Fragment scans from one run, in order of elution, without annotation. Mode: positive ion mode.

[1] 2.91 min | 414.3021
67.0118 = 8; 69.0269 = 13; 81.0253 = 13; 93.0241 = 10; 95.0025 = 7; 95.0380 = 7; 105.0194 = 8; 121.0509 = 10; 135.0647 = 8; 145.0497 = 8; 151.0072 = 12; 152.0205 = 8; 163.0976 = 7; 164.0173 = 19; 165.0284 = 7; 166.0350 = 8; 208.0432 = 100; 209.0460 = 19

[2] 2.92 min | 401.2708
55.0137 = 42; 67.0116 = 45; 69.0266 = 75; 79.0099 = 37; 81.0248 = 55; 91.0069 = 33; 93.0226 = 55; 95.0388 = 58; 105.0217 = 100; 107.0368 = 80; 109.0512 = 42; 117.0192 = 60; 119.0370 = 48; 121.0156 = 32; 121.0521 = 51; 133.0114 = 45; 145.0492 = 43; 161.0058 = 32

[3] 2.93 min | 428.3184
67.0076 = 4; 104.9868 = 4; 120.0339 = 6; 121.0378 = 5; 152.0200 = 5; 165.0249 = 16; 165.9832 = 5; 166.0325 = 100; 167.0339 = 12; 168.0347 = 7; 169.0438 = 4; 206.0634 = 4; 223.0681 = 11; 224.0673 = 6; 233.0322 = 4; 366.2625 = 4; 370.2257 = 18; 371.2293 = 6

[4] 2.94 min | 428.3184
59.0092 = 14; 72.0356 = 5; 95.0350 = 4; 120.0311 = 10; 121.0355 = 6; 145.0454 = 7; 147.0269 = 6; 156.0412 = 6; 165.0255 = 15; 166.0334 = 100; 167.0372 = 10; 168.0076 = 4; 175.0909 = 5; 223.0651 = 18; 224.0712 = 4; 366.2617 = 15; 370.2234 = 19; 371.2260 = 14

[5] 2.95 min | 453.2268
81.0265 = 74; 85.0544 = 64; 95.0379 = 72; 104.0598 = 49; 106.9626 = 47; 107.0386 = 100; 114.0505 = 47; 165.0249 = 84; 204.0518 = 69; 206.0645 = 43; 218.0665 = 85; 230.0985 = 44; 234.0951 = 49; 242.0702 = 42; 247.0594 = 42; 251.0563 = 43; 368.1989 = 46; 424.2266 = 43

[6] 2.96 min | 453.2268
71.0396 = 70; 81.0224 = 61; 86.0476 = 54; 95.0382 = 72; 98.0490 = 37; 139.0286 = 50; 164.0138 = 93; 165.0232 = 41; 178.0268 = 35; 189.0282 = 46; 205.0465 = 36; 234.0970 = 100; 236.0739 = 45; 246.0901 = 65; 248.0645 = 36; 290.1301 = 41; 368.2041 = 51; 438.2846 = 76

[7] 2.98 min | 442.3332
57.0292 = 47; 95.0364 = 35; 106.0159 = 40; 107.0368 = 26; 109.0517 = 17; 121.0489 = 49; 149.0760 = 36; 151.0097 = 63; 152.0177 = 53; 164.0163 = 65; 178.0335 = 85; 179.0347 = 28; 220.0782 = 100; 221.0829 = 61; 235.0986 = 36; 248.0758 = 23; 368.2062 = 48; 427.2546 = 24

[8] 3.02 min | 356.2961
59.0080 = 11; 92.0024 = 2; 93.0107 = 16; 94.0162 = 6; 151.0112 = 72; 151.0471 = 100; 152.0164 = 17; 152.0526 = 11; 298.1999 = 18

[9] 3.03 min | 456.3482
71.0805 = 7; 93.0671 = 8; 121.0984 = 8; 151.0579 = 7; 152.0655 = 12; 163.1427 = 9; 164.0650 = 12; 178.0842 = 17; 206.1130 = 15; 220.1280 = 20; 221.1359 = 13; 230.1139 = 6; 234.1455 = 10; 368.2533 = 21; 369.2575 = 9; 386.2618 = 6; 426.2976 = 13; 456.3420 = 100

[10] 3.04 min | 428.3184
59.0074 = 36; 67.0109 = 12; 69.0272 = 19; 95.0366 = 19; 123.0662 = 20; 137.0847 = 7; 151.0065 = 13; 164.0184 = 35; 178.0342 = 20; 206.0624 = 8; 222.0582 = 100; 223.0610 = 10; 232.0754 = 27; 234.0982 = 7; 246.0952 = 20; 258.0956 = 5; 370.2229 = 26; 371.2267 = 9

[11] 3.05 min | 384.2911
109.0507 = 3; 165.0224 = 3; 178.0317 = 100; 179.0368 = 25; 180.0403 = 3

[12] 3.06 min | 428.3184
59.0077 = 36; 79.0088 = 11; 81.0246 = 33; 95.0403 = 10; 106.0159 = 11; 109.0522 = 13; 123.0671 = 13; 152.0170 = 12; 164.0165 = 17; 178.0322 = 18; 209.0761 = 10; 218.0671 = 11; 222.0601 = 100; 223.0587 = 39; 232.0800 = 17; 246.0985 = 17; 288.1456 = 10; 370.2182 = 20

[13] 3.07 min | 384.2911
67.0107 = 4; 69.0263 = 4; 120.0287 = 2; 165.0247 = 6; 178.0335 = 100; 179.0386 = 21; 180.0396 = 3; 181.0398 = 2

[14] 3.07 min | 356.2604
92.0021 = 2; 109.0494 = 2; 151.0114 = 100; 151.0455 = 10; 152.0171 = 21

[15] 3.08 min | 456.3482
59.0079 = 38; 69.0267 = 20; 71.0422 = 41; 79.0092 = 16; 93.0234 = 17; 107.0356 = 15; 110.0525 = 19; 147.0652 = 14; 152.0157 = 29; 164.0154 = 17; 165.0269 = 100; 166.0294 = 15; 178.0303 = 26; 206.0631 = 38; 220.0776 = 31; 222.0972 = 23; 368.2075 = 30; 438.2888 = 14

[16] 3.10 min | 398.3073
120.0312 = 14; 121.0360 = 2; 165.0265 = 100; 166.0285 = 8; 193.0574 = 45; 194.0617 = 11; 195.0649 = 3

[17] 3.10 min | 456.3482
59.0092 = 16; 81.0238 = 15; 104.0591 = 15; 109.0501 = 14; 120.0312 = 28; 153.0232 = 15; 165.0245 = 100; 178.0368 = 12; 179.0368 = 18; 206.0646 = 36; 220.0774 = 18; 248.1093 = 20; 271.1004 = 12; 368.2112 = 29; 369.2182 = 18; 370.2220 = 16; 410.2722 = 15; 438.2861 = 16

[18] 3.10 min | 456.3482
59.0090 = 43; 67.0121 = 22; 69.0276 = 20; 71.0443 = 35; 81.0246 = 23; 86.9977 = 30; 121.0537 = 24; 151.0122 = 26; 165.0262 = 100; 178.0311 = 24; 206.0609 = 36; 207.0695 = 19; 220.0791 = 50; 234.0932 = 37; 248.1108 = 34; 368.2102 = 44; 370.2205 = 26; 438.2914 = 27

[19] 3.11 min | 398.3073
72.0013 = 3; 81.0224 = 3; 95.0044 = 2; 105.0209 = 4; 119.0342 = 3; 120.0304 = 22; 121.0357 = 8; 149.0726 = 2; 163.0941 = 3; 165.0252 = 100; 166.0285 = 11; 167.0279 = 4; 185.0724 = 2; 192.0453 = 3; 193.0561 = 56; 193.1175 = 3; 194.0608 = 20; 195.0351 = 5

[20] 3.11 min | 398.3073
76.9953 = 5; 93.0061 = 7; 93.0211 = 5; 107.0344 = 10; 120.0297 = 18; 121.0344 = 6; 121.0489 = 8; 135.0461 = 5; 159.0611 = 5; 163.0850 = 7; 165.0237 = 100; 166.0277 = 12; 167.0339 = 5; 173.0732 = 6; 193.0543 = 72; 194.0623 = 28; 195.0335 = 6; 368.2383 = 6

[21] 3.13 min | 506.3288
78.0013 = 2; 104.0142 = 100; 104.0567 = 2; 105.0206 = 29; 106.0244 = 4; 151.0095 = 12; 165.0217 = 2; 196.0749 = 3; 268.0771 = 10; 269.0854 = 3; 294.0931 = 4; 370.1794 = 2; 446.2574 = 9; 447.2618 = 3; 472.2756 = 9; 473.2839 = 4; 474.2545 = 35; 475.2578 = 11

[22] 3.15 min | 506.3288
104.0142 = 100; 104.0613 = 4; 105.0224 = 61; 106.0265 = 3; 151.0111 = 12; 164.0207 = 7; 184.0200 = 3; 206.0273 = 4; 268.0775 = 28; 269.0775 = 6; 280.0742 = 5; 282.0958 = 4; 352.1374 = 4; 472.2864 = 5; 473.2764 = 6; 474.2543 = 24; 475.2625 = 12; 476.2636 = 4

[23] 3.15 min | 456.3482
71.0433 = 23; 81.0247 = 26; 109.0525 = 29; 152.0182 = 16; 163.0935 = 40; 164.0185 = 44; 165.0230 = 23; 178.0315 = 43; 180.0454 = 21; 206.0654 = 57; 207.0652 = 16; 220.0797 = 100; 221.0808 = 23; 232.0777 = 19; 234.0954 = 27; 248.0741 = 34; 312.1349 = 17; 368.2037 = 49

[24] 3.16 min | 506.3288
104.0138 = 100; 104.0563 = 10; 105.0213 = 85; 106.0238 = 6; 151.0119 = 17; 164.0179 = 3; 196.0774 = 4; 255.0706 = 5; 268.0779 = 47; 269.0798 = 13; 270.0877 = 4; 282.0945 = 8; 352.1436 = 4; 366.1990 = 4; 370.1851 = 4; 474.2574 = 22; 475.2606 = 7; 488.2662 = 6

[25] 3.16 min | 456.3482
135.0651 = 30; 163.0937 = 33; 164.0191 = 68; 165.0257 = 68; 178.0328 = 79; 192.0501 = 28; 193.0535 = 61; 206.0646 = 30; 207.0659 = 65; 220.0773 = 86; 221.0810 = 33; 234.0929 = 100; 235.0979 = 49; 248.0712 = 43; 248.1142 = 21; 250.0476 = 19; 368.2119 = 19; 369.2053 = 36

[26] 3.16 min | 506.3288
76.9928 = 3; 81.0236 = 5; 88.9942 = 3; 104.0142 = 100; 105.0213 = 83; 106.0237 = 18; 133.0492 = 3; 151.0111 = 9; 152.0165 = 5; 222.0757 = 3; 255.0667 = 5; 257.0811 = 3; 268.0771 = 29; 269.0812 = 15; 282.0997 = 4; 474.2564 = 15; 475.2552 = 4; 476.2661 = 3

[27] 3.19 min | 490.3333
69.0252 = 5; 93.0233 = 7; 97.0419 = 3; 103.0041 = 3; 104.0115 = 3; 105.0220 = 15; 121.0149 = 100; 122.0177 = 9; 178.0285 = 2; 206.0621 = 4; 220.0756 = 3; 232.0761 = 4; 234.0908 = 4; 246.0930 = 7; 268.0804 = 3; 288.1421 = 3; 370.2223 = 26; 371.2233 = 8

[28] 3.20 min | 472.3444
151.0128 = 13; 164.0168 = 22; 165.0257 = 94; 166.0286 = 25; 178.0282 = 20; 192.0496 = 12; 193.0561 = 7; 206.0617 = 67; 207.0640 = 8; 234.0947 = 100; 235.0963 = 21; 248.0778 = 7; 248.1077 = 12; 260.1102 = 7; 324.1367 = 6; 440.2696 = 35; 441.2748 = 11; 454.2918 = 7

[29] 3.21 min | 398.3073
67.0132 = 2; 69.0283 = 2; 81.0256 = 3; 83.0383 = 3; 95.0373 = 3; 106.0181 = 3; 107.0248 = 4; 120.0321 = 3; 150.0830 = 2; 163.0825 = 7; 164.0190 = 8; 165.0288 = 6; 177.0974 = 3; 192.0499 = 100; 193.0517 = 11; 194.0550 = 2; 368.2438 = 10; 369.2457 = 3

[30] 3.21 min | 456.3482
59.0096 = 15; 69.0283 = 23; 71.0435 = 27; 81.0261 = 39; 95.0381 = 26; 151.0163 = 16; 164.0178 = 41; 165.0247 = 72; 178.0360 = 31; 192.0479 = 16; 206.0623 = 42; 220.0812 = 86; 234.0973 = 100; 235.1002 = 51; 248.0719 = 48; 248.1088 = 18; 251.0636 = 35; 386.2224 = 24

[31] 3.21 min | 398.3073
67.0140 = 5; 76.9965 = 3; 81.0273 = 4; 93.0134 = 4; 95.0382 = 4; 107.0358 = 3; 121.0582 = 3; 151.0124 = 4; 163.0858 = 7; 164.0210 = 8; 165.0267 = 5; 176.0913 = 4; 192.0526 = 100; 193.0573 = 15; 244.0472 = 4; 366.2657 = 7; 368.2488 = 10; 369.2471 = 4

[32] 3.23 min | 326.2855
92.0137 = 4; 93.0202 = 4; 121.0499 = 100; 122.0545 = 11

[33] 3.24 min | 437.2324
81.0360 = 85; 93.0337 = 78; 105.0302 = 74; 109.0621 = 100; 109.9978 = 88; 120.0457 = 62; 129.0283 = 78; 147.0005 = 70; 147.0753 = 60; 149.9870 = 68; 160.0677 = 79; 167.0392 = 54; 172.0763 = 58; 179.0397 = 85; 191.0550 = 58; 214.0706 = 54; 296.1176 = 68; 348.2429 = 57

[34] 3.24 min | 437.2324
56.9989 = 31; 69.0337 = 28; 95.0452 = 37; 96.0487 = 42; 107.0136 = 30; 125.0554 = 24; 134.0242 = 30; 135.9740 = 100; 152.0266 = 40; 164.0486 = 48; 173.0193 = 29; 188.0407 = 44; 190.0611 = 24; 203.0461 = 43; 203.0644 = 29; 213.0482 = 28; 281.1617 = 29; 392.2171 = 27

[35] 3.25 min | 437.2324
57.0356 = 36; 71.0481 = 35; 97.0578 = 16; 107.0436 = 30; 131.0409 = 21; 133.0593 = 25; 135.9699 = 100; 136.0336 = 34; 145.0574 = 28; 148.9796 = 26; 159.0768 = 19; 164.0344 = 20; 185.0553 = 24; 188.0361 = 45; 218.1100 = 19; 247.1176 = 19; 337.2141 = 17; 370.1852 = 17

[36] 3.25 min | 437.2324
51.9049 = 17; 84.9865 = 18; 85.9899 = 18; 93.0283 = 17; 109.0560 = 34; 133.0182 = 25; 135.9677 = 100; 139.0106 = 13; 143.0220 = 27; 150.0426 = 26; 175.0244 = 27; 176.0278 = 14; 178.0393 = 28; 234.1086 = 20; 298.1714 = 20; 354.2234 = 26; 368.0165 = 13; 396.2708 = 35

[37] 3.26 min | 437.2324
69.0310 = 6; 93.0149 = 16; 95.0394 = 5; 135.9674 = 100; 136.9683 = 5; 147.9669 = 5; 160.0019 = 3; 187.0282 = 8; 188.0244 = 4; 232.0797 = 12; 324.1837 = 7; 393.6769 = 6; 407.2358 = 7

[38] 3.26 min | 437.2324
67.0097 = 6; 82.0262 = 7; 84.9841 = 9; 105.0250 = 3; 135.9628 = 100; 136.1226 = 3; 136.9630 = 11; 147.0373 = 10; 148.9702 = 4; 160.0587 = 3; 162.0520 = 5; 174.0003 = 4; 188.0290 = 10; 189.0272 = 3; 201.0294 = 6; 232.9157 = 13; 233.0507 = 3; 391.1666 = 4

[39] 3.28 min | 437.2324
71.0423 = 9; 109.0486 = 8; 124.0701 = 11; 130.0145 = 10; 134.9773 = 5; 135.9622 = 100; 136.9656 = 9; 173.0078 = 16; 178.0331 = 12; 188.0257 = 8; 204.0147 = 5; 213.0422 = 10; 233.0987 = 3; 246.9414 = 5; 304.1358 = 8; 367.1895 = 7; 383.2658 = 7; 394.1989 = 4

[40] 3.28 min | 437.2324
69.0605 = 7; 85.0157 = 8; 105.0587 = 2; 120.0052 = 8; 121.0136 = 5; 136.0012 = 100; 158.0924 = 3; 173.0428 = 5; 187.0647 = 3; 188.0649 = 15; 216.0813 = 7

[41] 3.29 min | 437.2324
55.0163 = 4; 82.0328 = 4; 84.9838 = 18; 119.9669 = 9; 125.0452 = 19; 132.9727 = 9; 135.9611 = 100; 138.9720 = 9; 144.0392 = 19; 149.0799 = 7; 161.0320 = 8; 188.0252 = 10; 218.0600 = 8; 233.0439 = 10; 234.0891 = 11; 244.0360 = 7; 393.1845 = 4; 409.1776 = 16

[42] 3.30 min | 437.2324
95.0349 = 20; 106.9598 = 10; 119.0205 = 8; 135.9616 = 100; 136.9636 = 14; 155.0303 = 8; 164.0194 = 5; 188.0271 = 14; 189.0316 = 19; 216.0464 = 12; 234.0899 = 8; 241.0617 = 6; 243.0740 = 10; 244.0357 = 13; 266.9418 = 16; 316.1422 = 11; 394.1810 = 9; 410.2441 = 16

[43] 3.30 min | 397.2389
55.0129 = 51; 67.0122 = 37; 79.0093 = 53; 81.0239 = 69; 84.9821 = 38; 91.0070 = 81; 93.0228 = 51; 95.0377 = 55; 105.0206 = 100; 107.0367 = 58; 117.0201 = 34; 119.0353 = 61; 131.0335 = 52; 143.0329 = 42; 145.0122 = 35; 145.0469 = 60; 159.0293 = 36; 192.0432 = 32

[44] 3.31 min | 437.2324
105.0188 = 48; 106.9615 = 41; 135.9641 = 100; 136.9642 = 40; 145.0464 = 57; 148.0546 = 34; 161.0758 = 58; 171.0265 = 53; 176.0249 = 81; 179.0346 = 26; 192.0519 = 36; 203.0368 = 35; 214.0643 = 35; 244.0408 = 35; 292.9733 = 33; 323.1634 = 20; 367.0879 = 20; 384.2044 = 31

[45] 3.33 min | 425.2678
81.0230 = 30; 135.9597 = 68; 151.0446 = 35; 152.0163 = 34; 168.0158 = 43; 175.9891 = 35; 184.0071 = 45; 191.1239 = 31; 193.0547 = 61; 206.0482 = 53; 222.0899 = 31; 229.0293 = 46; 231.1181 = 40; 246.0938 = 89; 370.2138 = 69; 371.2203 = 69; 372.2054 = 100; 373.2090 = 31

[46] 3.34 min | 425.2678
57.0290 = 6; 67.0105 = 9; 106.0112 = 6; 122.0084 = 6; 124.0722 = 8; 146.0046 = 6; 165.0236 = 60; 166.0345 = 6; 195.0595 = 8; 206.0592 = 12; 219.1008 = 7; 220.0786 = 10; 222.0899 = 8; 340.2152 = 11; 370.2240 = 100; 371.2250 = 14; 372.1966 = 10; 372.2182 = 8

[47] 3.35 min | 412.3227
57.0288 = 17; 59.0335 = 4; 67.0107 = 4; 95.0389 = 3; 105.0086 = 5; 135.0608 = 2; 151.0114 = 63; 152.0165 = 20; 162.0745 = 3; 206.0607 = 4; 207.0731 = 78; 208.0740 = 8; 209.0774 = 6; 246.0952 = 4; 258.0895 = 4; 356.2106 = 100; 357.2129 = 21; 358.2100 = 8

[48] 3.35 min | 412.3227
50.9833 = 4; 57.0295 = 28; 81.0242 = 5; 91.0101 = 6; 105.0077 = 11; 105.0167 = 8; 151.0116 = 88; 152.0188 = 12; 162.0708 = 5; 164.0186 = 11; 207.0713 = 85; 208.0487 = 6; 208.0746 = 9; 209.0688 = 8; 243.0472 = 4; 356.2076 = 100; 357.2076 = 30; 358.2116 = 8

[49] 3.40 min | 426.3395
57.0294 = 17; 120.0303 = 23; 151.0067 = 5; 152.0175 = 19; 164.0177 = 6; 165.0250 = 100; 166.0305 = 33; 167.0327 = 5; 206.0663 = 5; 221.0872 = 14; 222.0921 = 26; 223.0960 = 4; 234.0926 = 5; 352.2103 = 5; 356.2091 = 6; 370.2247 = 84; 371.2228 = 21; 372.1967 = 7

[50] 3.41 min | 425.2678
57.0287 = 9; 120.0321 = 20; 152.0191 = 31; 164.0192 = 10; 165.0240 = 89; 166.0325 = 29; 178.0360 = 7; 179.0403 = 7; 206.0614 = 8; 221.0869 = 12; 222.0951 = 46; 223.0629 = 9; 234.0945 = 6; 274.1262 = 10; 356.2062 = 12; 370.2242 = 100; 371.2274 = 27; 372.2158 = 7

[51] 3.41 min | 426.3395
57.0282 = 13; 120.0291 = 11; 147.0158 = 20; 152.0193 = 31; 153.0204 = 11; 165.0268 = 93; 166.0323 = 46; 220.0780 = 11; 221.0865 = 16; 222.0950 = 60; 223.0967 = 10; 232.0759 = 17; 235.0971 = 10; 302.1599 = 14; 352.2118 = 13; 370.2237 = 100; 371.2334 = 14; 372.2010 = 14

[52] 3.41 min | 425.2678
57.0298 = 43; 71.0422 = 20; 121.0489 = 14; 148.0207 = 12; 152.0182 = 87; 165.0262 = 66; 166.0321 = 61; 206.0607 = 16; 220.0766 = 17; 221.0849 = 22; 222.0938 = 82; 223.1056 = 12; 234.0905 = 46; 235.0998 = 12; 352.2174 = 15; 356.2021 = 30; 370.2190 = 100; 371.2302 = 25

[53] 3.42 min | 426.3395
57.0289 = 57; 81.0238 = 33; 109.0502 = 39; 152.0183 = 62; 165.0260 = 94; 178.0295 = 31; 179.0374 = 19; 206.0631 = 30; 222.0944 = 65; 223.0926 = 30; 232.0789 = 29; 234.0933 = 42; 235.1049 = 21; 236.0973 = 19; 302.1549 = 19; 356.2071 = 19; 370.2241 = 100; 371.2251 = 43

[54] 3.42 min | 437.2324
50.9810 = 13; 60.0374 = 11; 135.9614 = 36; 143.0132 = 13; 147.0678 = 10; 147.9830 = 16; 166.0325 = 23; 177.0247 = 16; 178.0302 = 14; 178.0717 = 14; 188.0250 = 19; 218.0573 = 14; 219.0620 = 13; 232.0771 = 100; 233.1191 = 16; 282.1419 = 11; 370.2248 = 25; 384.2737 = 10

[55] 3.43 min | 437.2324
57.0280 = 14; 71.0433 = 16; 100.0673 = 13; 107.9945 = 14; 135.9627 = 18; 150.0722 = 12; 166.0322 = 63; 178.0302 = 17; 191.1152 = 16; 232.0776 = 100; 233.0939 = 20; 248.1153 = 21; 320.6669 = 15; 350.1964 = 17; 368.2033 = 14; 368.2286 = 21; 369.2407 = 22; 370.2197 = 54

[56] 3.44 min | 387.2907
55.0140 = 21; 79.0095 = 37; 81.0241 = 100; 91.0066 = 32; 93.0218 = 36; 95.0377 = 56; 105.0189 = 33; 107.0382 = 30; 109.0512 = 50; 119.0346 = 43; 123.0659 = 22; 131.0341 = 34; 133.0491 = 39; 135.0634 = 33; 147.0641 = 37; 159.0627 = 22; 163.0951 = 21; 171.0625 = 21

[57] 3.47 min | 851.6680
382.3427 = 27; 383.3466 = 9; 426.3357 = 100; 427.3389 = 29; 428.3391 = 4

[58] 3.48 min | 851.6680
382.2975 = 25; 383.3020 = 8; 426.2905 = 100; 427.2904 = 34; 428.2938 = 5

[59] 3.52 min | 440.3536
71.0437 = 5; 100.0645 = 3; 120.0320 = 11; 134.0439 = 2; 165.0277 = 61; 166.0343 = 27; 195.0616 = 2; 220.0792 = 11; 221.0811 = 2; 235.1019 = 5; 236.1102 = 5; 237.0769 = 4; 239.1022 = 2; 249.1107 = 4; 370.2253 = 100; 371.2279 = 31; 372.2223 = 4; 373.2257 = 2

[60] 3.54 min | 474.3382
79.0547 = 3; 104.0615 = 16; 105.0704 = 100; 106.0738 = 5; 165.0802 = 4; 269.1378 = 2; 270.1444 = 3; 474.3391 = 50

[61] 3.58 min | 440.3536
71.0854 = 3; 105.0699 = 1; 120.0830 = 7; 134.0985 = 2; 165.0795 = 21; 166.0850 = 7; 179.0944 = 40; 180.0988 = 6; 192.1039 = 4; 220.1327 = 9; 221.1323 = 2; 235.1550 = 13; 236.1617 = 4; 237.1372 = 2; 370.2740 = 18; 371.2746 = 10; 372.2493 = 2; 440.3526 = 100

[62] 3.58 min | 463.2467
85.0243 = 41; 85.0981 = 60; 86.0923 = 100; 96.0936 = 37; 111.1069 = 34; 135.1154 = 68; 145.0930 = 41; 161.1269 = 19; 215.1222 = 19; 216.1223 = 36; 261.1348 = 27; 261.1991 = 23; 282.1201 = 45; 288.0985 = 20; 394.3038 = 39; 420.2662 = 12; 420.3366 = 23; 447.3415 = 20

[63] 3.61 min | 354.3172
57.0303 = 17; 64.9959 = 2; 93.0103 = 100; 94.0167 = 20; 120.0302 = 2; 148.0575 = 4; 149.0676 = 96; 150.0704 = 20; 151.0743 = 3; 162.0781 = 3; 177.1111 = 3; 296.1831 = 3; 298.2003 = 91; 299.2035 = 25; 315.9579 = 3

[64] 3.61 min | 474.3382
79.0101 = 3; 105.0224 = 100; 105.0626 = 3; 106.0253 = 7; 268.0824 = 3

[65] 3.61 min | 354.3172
57.0300 = 26; 58.0321 = 4; 69.0254 = 5; 92.0042 = 6; 93.0115 = 61; 94.0165 = 24; 105.0250 = 3; 107.0236 = 6; 119.0348 = 3; 121.0494 = 5; 149.0686 = 100; 150.0721 = 13; 151.0719 = 3; 160.0577 = 2; 268.1605 = 2; 298.2006 = 90; 299.2026 = 33; 300.2031 = 3

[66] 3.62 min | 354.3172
57.0291 = 19; 69.0270 = 6; 91.9999 = 4; 93.0107 = 85; 94.0172 = 19; 108.0066 = 5; 118.0194 = 4; 128.0132 = 5; 131.0313 = 6; 146.0545 = 5; 147.0500 = 4; 149.0664 = 100; 150.0707 = 21; 151.0695 = 7; 186.0762 = 6; 298.1986 = 95; 299.1978 = 12; 300.2044 = 5

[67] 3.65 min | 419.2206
105.0188 = 24; 137.0103 = 23; 172.0512 = 6; 175.0209 = 13; 186.0161 = 17; 187.0138 = 100; 218.0288 = 20

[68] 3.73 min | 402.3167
105.0695 = 100; 106.0724 = 11; 197.1201 = 23; 198.1229 = 6; 299.2523 = 2; 402.3160 = 26

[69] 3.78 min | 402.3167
79.0097 = 4; 105.0227 = 100; 106.0237 = 11; 197.0670 = 40; 198.0727 = 8; 268.1443 = 2

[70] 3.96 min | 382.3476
79.0530 = 3; 95.0809 = 3; 106.0625 = 4; 107.0708 = 42; 108.0794 = 7; 109.0730 = 4; 119.0434 = 3; 120.0772 = 5; 121.0848 = 16; 134.0939 = 3; 177.1490 = 100; 178.1547 = 16; 180.1630 = 4; 187.1521 = 3; 312.2635 = 22; 313.2680 = 10; 326.2821 = 5; 382.3447 = 65

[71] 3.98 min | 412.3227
71.0831 = 20; 91.0512 = 6; 97.0973 = 6; 121.0607 = 5; 137.0448 = 39; 138.0527 = 38; 151.0561 = 10; 151.0981 = 6; 152.0652 = 6; 207.1226 = 28; 207.1578 = 11; 208.1212 = 8; 209.1394 = 5; 218.1120 = 5; 342.2404 = 100; 343.2411 = 27; 344.2467 = 7; 412.3217 = 54

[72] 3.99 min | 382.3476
57.0700 = 8; 71.0834 = 6; 95.0888 = 9; 96.0681 = 4; 106.0643 = 5; 107.0717 = 18; 108.0796 = 8; 110.0823 = 8; 121.0875 = 32; 165.1350 = 4; 177.1491 = 100; 178.1528 = 9; 180.1595 = 10; 312.2647 = 14; 313.2681 = 11; 314.2799 = 5; 326.2793 = 16; 382.3456 = 83

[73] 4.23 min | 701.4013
100.0392 = 3; 136.0135 = 4; 184.0727 = 3; 188.0766 = 7; 202.0957 = 4; 257.1143 = 62; 258.1148 = 9; 271.1656 = 12; 273.1100 = 100; 274.1143 = 17; 275.1164 = 4; 287.1256 = 5; 339.1915 = 25; 340.1972 = 5; 437.1912 = 8; 451.2082 = 5; 452.2107 = 4; 469.2166 = 6

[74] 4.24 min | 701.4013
136.0166 = 2; 173.0548 = 3; 243.0940 = 2; 257.1121 = 39; 258.1133 = 2; 258.1274 = 4; 271.1667 = 7; 273.1083 = 100; 274.1132 = 23; 275.1118 = 3; 283.1252 = 2; 287.1199 = 3; 339.1927 = 15; 340.1946 = 3; 437.1894 = 9; 451.2058 = 8; 469.2215 = 2

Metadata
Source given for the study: Marine sponges, algae and tunicates
Study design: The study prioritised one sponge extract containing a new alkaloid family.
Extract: n-BuOH partition of EtOH extract
Method: UPLC-QTOF MS/MS, Agilent 6545
Material: marine sponge n-BuOH extract
Project: Marine Specimens Lab
MassIVE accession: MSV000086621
